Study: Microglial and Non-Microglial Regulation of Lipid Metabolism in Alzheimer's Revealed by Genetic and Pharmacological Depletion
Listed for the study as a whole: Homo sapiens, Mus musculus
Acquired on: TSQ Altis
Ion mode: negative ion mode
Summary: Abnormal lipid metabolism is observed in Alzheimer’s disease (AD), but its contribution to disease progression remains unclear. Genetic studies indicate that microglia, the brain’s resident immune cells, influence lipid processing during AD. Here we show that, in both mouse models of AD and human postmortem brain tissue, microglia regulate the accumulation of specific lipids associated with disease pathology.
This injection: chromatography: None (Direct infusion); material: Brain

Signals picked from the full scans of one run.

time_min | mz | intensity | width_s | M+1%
0.49 | 649.4 | 5.9e4 | 6 | -
0.49 | 646.8 | 5.9e4 | 3 | -
0.49 | 828.7 | 5.8e4 | 6 | -
0.49 | 955.0 | 4.2e4 | 4 | -
0.51 | 772.1 | 1.5e5 | 11 | 73
0.51 | 739.4 | 9.6e4 | 38 | -
0.51 | 658.4 | 8.3e4 | 13 | -
0.51 | 849.2 | 7.9e4 | 14 | -
0.51 | 656.9 | 7.8e4 | 30 | -
0.51 | 740.4 | 7.6e4 | 18 | -
0.51 | 924.4 | 7.3e4 | 23 | -
0.51 | 888.9 | 6.7e4 | 7 | -
0.51 | 859.4 | 6.7e4 | 14 | -
0.51 | 943.1 | 5.5e4 | 18 | -
0.51 | 978.8 | 3.9e4 | 6 | -
0.52 | 887.6 | 8.1e4 | 26 | -
0.52 | 871.7 | 7.5e4 | 6 | -
0.52 | 783.9 | 7.2e4 | 10 | -
0.52 | 874.3 | 6.6e4 | 18 | -
0.52 | 645.9 | 6.4e4 | 17 | -
0.52 | 982.7 | 4.9e4 | 4 | -
0.53 | 890.2 | 7.9e4 | 22 | -
0.53 | 785.8 | 7.7e4 | 10 | -
0.53 | 878.9 | 7.1e4 | 10 | -
0.53 | 681.2 | 7.0e4 | 25 | -
0.53 | 805.9 | 6.6e4 | 7 | -
0.55 | 722.9 | 1.0e5 | 7 | -
0.55 | 675.5 | 8.8e4 | 8 | -
0.55 | 694.5 | 7.7e4 | 5 | -
0.55 | 736.7 | 7.7e4 | 20 | -
0.55 | 604.9 | 6.6e4 | 9 | -
0.55 | 900.6 | 6.3e4 | 22 | -
0.55 | 915.0 | 6.1e4 | 15 | -
0.55 | 989.0 | 4.5e4 | 7 | -
0.55 | 999.1 | 3.9e4 | 6 | -
0.56 | 754.0 | 1.3e5 | 10 | -
0.56 | 607.8 | 9.0e4 | 13 | -
0.56 | 771.2 | 8.3e4 | 10 | -
0.56 | 824.1 | 7.6e4 | 6 | -
0.56 | 634.9 | 7.6e4 | 7 | -
0.56 | 607.2 | 6.9e4 | 6 | -
0.56 | 963.7 | 5.3e4 | 13 | -
0.56 | 984.9 | 5.2e4 | 14 | 85
0.56 | 932.1 | 5.0e4 | 18 | -
0.57 | 847.2 | 1.0e5 | 18 | -
0.57 | 784.7 | 9.8e4 | 23 | -
0.57 | 846.3 | 9.2e4 | 10 | -
0.57 | 641.0 | 7.7e4 | 30 | -
0.57 | 920.9 | 7.6e4 | 6 | -
0.57 | 712.6 | 7.6e4 | 10 | -
0.57 | 866.9 | 7.5e4 | 6 | -
0.57 | 939.6 | 7.1e4 | 4 | 46
0.57 | 894.5 | 6.3e4 | 26 | -
0.57 | 927.0 | 5.7e4 | 12 | 82
0.57 | 611.6 | 5.1e4 | 17 | -
0.57 | 969.1 | 5.1e4 | 2 | -
0.57 | 916.9 | 4.2e4 | 8 | -
0.59 | 797.3 | 1.1e5 | 6 | -
0.59 | 870.4 | 9.7e4 | 34 | -
0.59 | 986.9 | 7.7e4 | 14 | -
0.59 | 877.6 | 7.4e4 | 9 | -
0.59 | 712.0 | 6.4e4 | 15 | -
0.59 | 997.4 | 5.7e4 | 9 | 79
0.59 | 799.2 | 5.1e4 | 10 | -
0.60 | 602.5 | 9.2e4 | 10 | -
0.60 | 663.1 | 8.9e4 | 7 | -
0.60 | 630.6 | 7.3e4 | 34 | -
0.60 | 906.6 | 6.8e4 | 23 | -
0.60 | 706.8 | 6.7e4 | 10 | -
0.60 | 957.2 | 6.0e4 | 18 | -
0.60 | 625.7 | 5.1e4 | 24 | -
0.61 | 754.4 | 1.3e5 | 23 | -
0.61 | 769.9 | 1.0e5 | 6 | -
0.61 | 731.5 | 9.5e4 | 42 | -
0.61 | 865.6 | 8.7e4 | 33 | -
0.61 | 677.6 | 8.3e4 | 8 | -
0.61 | 968.7 | 8.2e4 | 2 | -
0.61 | 828.3 | 7.5e4 | 14 | -
0.61 | 909.6 | 7.5e4 | 9 | -
0.61 | 952.9 | 7.0e4 | 14 | -
0.61 | 698.7 | 6.8e4 | 10 | -
0.61 | 946.0 | 6.6e4 | 17 | -
0.61 | 988.6 | 6.1e4 | 9 | -
0.61 | 930.5 | 5.8e4 | 10 | -
0.61 | 703.8 | 5.7e4 | 6 | -
0.61 | 923.0 | 5.6e4 | 14 | -
0.61 | 976.1 | 5.5e4 | 7 | -
0.61 | 932.8 | 4.0e4 | 5 | -
0.63 | 722.4 | 1.5e5 | 11 | -
0.63 | 857.6 | 9.8e4 | 9 | 82
0.63 | 815.2 | 9.1e4 | 14 | -
0.63 | 622.8 | 8.3e4 | 32 | -
0.63 | 636.7 | 7.8e4 | 10 | -
0.63 | 620.7 | 7.6e4 | 6 | -
0.63 | 656.6 | 7.5e4 | 9 | -
0.63 | 667.6 | 7.3e4 | 5 | -
0.63 | 962.7 | 6.7e4 | 10 | -
0.63 | 612.1 | 6.6e4 | 19 | -
0.63 | 641.6 | 6.4e4 | 14 | -
0.63 | 618.3 | 6.3e4 | 14 | -
0.63 | 817.1 | 6.3e4 | 13 | -
0.63 | 654.4 | 5.4e4 | 14 | -
0.63 | 993.0 | 4.8e4 | 5 | -
0.64 | 784.3 | 1.1e5 | 4 | -
0.64 | 752.8 | 1.1e5 | 17 | -
0.64 | 694.9 | 8.1e4 | 14 | -
0.64 | 743.7 | 7.3e4 | 8 | -
0.64 | 619.9 | 7.0e4 | 8 | -
0.64 | 897.4 | 6.9e4 | 7 | -
0.64 | 894.3 | 5.8e4 | 6 | -
0.64 | 940.0 | 5.3e4 | 3 | -
0.64 | 944.0 | 4.9e4 | 7 | -
0.65 | 745.8 | 1.1e5 | 8 | -
0.65 | 637.8 | 9.3e4 | 9 | -
0.65 | 737.8 | 7.4e4 | 10 | -
0.65 | 889.5 | 7.3e4 | 14 | -
0.65 | 676.4 | 7.1e4 | 26 | -
0.65 | 828.8 | 6.8e4 | 5 | -
0.65 | 734.2 | 6.8e4 | 8 | -
0.65 | 934.4 | 6.3e4 | 8 | -
0.65 | 940.9 | 6.2e4 | 10 | -
0.65 | 653.3 | 5.6e4 | 26 | -
0.65 | 903.9 | 5.2e4 | 6 | -
0.65 | 933.4 | 3.0e4 | 6 | -
0.67 | 693.2 | 1.1e5 | 22 | -
0.67 | 740.0 | 9.5e4 | 11 | 69
0.67 | 781.2 | 8.2e4 | 23 | -
0.67 | 662.5 | 6.4e4 | 10 | -
0.67 | 626.5 | 6.4e4 | 11 | -
0.67 | 966.1 | 4.8e4 | 14 | -
0.67 | 990.0 | 4.5e4 | 14 | -
0.68 | 753.6 | 1.2e5 | 22 | -
0.68 | 804.2 | 1.2e5 | 13 | -
0.68 | 702.7 | 8.7e4 | 21 | -
0.68 | 756.6 | 8.4e4 | 9 | -
0.68 | 723.9 | 8.3e4 | 9 | -
0.68 | 829.5 | 8.1e4 | 4 | -
0.68 | 869.1 | 8.1e4 | 9 | -
0.68 | 681.2 | 7.7e4 | 6 | -
0.68 | 755.6 | 7.2e4 | 9 | -
0.68 | 938.6 | 7.0e4 | 6 | -
0.68 | 711.1 | 6.4e4 | 7 | -
0.68 | 629.2 | 5.9e4 | 7 | -
0.68 | 657.3 | 5.7e4 | 6 | -
0.68 | 649.3 | 5.4e4 | 6 | -
0.68 | 982.4 | 5.0e4 | 13 | -
0.68 | 970.8 | 3.8e4 | 5 | -
0.69 | 958.6 | 7.7e4 | 8 | -
0.69 | 859.7 | 7.6e4 | 5 | -
0.69 | 732.2 | 7.3e4 | 31 | -
0.69 | 913.1 | 7.0e4 | 29 | 77
0.69 | 884.0 | 6.8e4 | 6 | -
0.69 | 940.3 | 6.5e4 | 8 | -
0.69 | 622.2 | 6.4e4 | 11 | -
0.69 | 623.0 | 6.2e4 | 10 | -
0.69 | 799.8 | 5.6e4 | 4 | -
0.69 | 616.4 | 5.3e4 | 18 | -
0.69 | 905.1 | 5.1e4 | 5 | -
0.69 | 955.0 | 4.9e4 | 7 | -
0.69 | 922.6 | 4.4e4 | 6 | -
0.69 | 974.0 | 4.2e4 | 17 | -
0.71 | 782.2 | 1.0e5 | 17 | 68
0.71 | 821.7 | 9.0e4 | 6 | -
0.71 | 683.4 | 7.7e4 | 13 | -
0.71 | 936.6 | 6.9e4 | 12 | -
0.71 | 874.9 | 6.7e4 | 7 | -
0.71 | 941.9 | 6.2e4 | 22 | -
0.71 | 950.9 | 5.9e4 | 13 | -
0.71 | 908.9 | 5.2e4 | 4 | -
0.71 | 975.0 | 5.0e4 | 6 | -
0.71 | 935.0 | 4.9e4 | 9 | -
0.71 | 994.4 | 4.4e4 | 5 | -
0.72 | 793.8 | 1.4e5 | 7 | -
0.72 | 869.4 | 8.4e4 | 4 | -
0.72 | 632.2 | 8.1e4 | 37 | -
0.72 | 868.3 | 8.0e4 | 19 | -
0.72 | 654.0 | 7.2e4 | 16 | -
0.72 | 712.9 | 7.0e4 | 6 | -
0.72 | 659.7 | 5.8e4 | 7 | -
0.72 | 928.7 | 5.5e4 | 20 | -
0.72 | 613.0 | 5.4e4 | 14 | -
0.72 | 969.4 | 4.4e4 | 9 | -
0.73 | 680.7 | 1.1e5 | 14 | -
0.73 | 740.9 | 1.0e5 | 10 | -
0.73 | 667.0 | 8.8e4 | 13 | -
0.73 | 867.8 | 8.7e4 | 8 | -
0.73 | 714.4 | 8.3e4 | 30 | -
0.73 | 698.2 | 8.3e4 | 10 | -
0.73 | 888.2 | 7.3e4 | 6 | -
0.73 | 670.9 | 7.1e4 | 19 | -
0.73 | 692.4 | 6.8e4 | 22 | -
0.73 | 631.0 | 6.3e4 | 9 | -
0.73 | 638.2 | 6.3e4 | 17 | -
0.73 | 975.5 | 5.5e4 | 6 | -
0.73 | 939.2 | 5.5e4 | 6 | -
0.73 | 661.5 | 5.3e4 | 5 | -
0.73 | 943.5 | 4.7e4 | 3 | -
0.73 | 992.7 | 4.5e4 | 7 | -
0.73 | 896.9 | 4.1e4 | 12 | -
0.75 | 690.7 | 8.8e4 | 10 | -
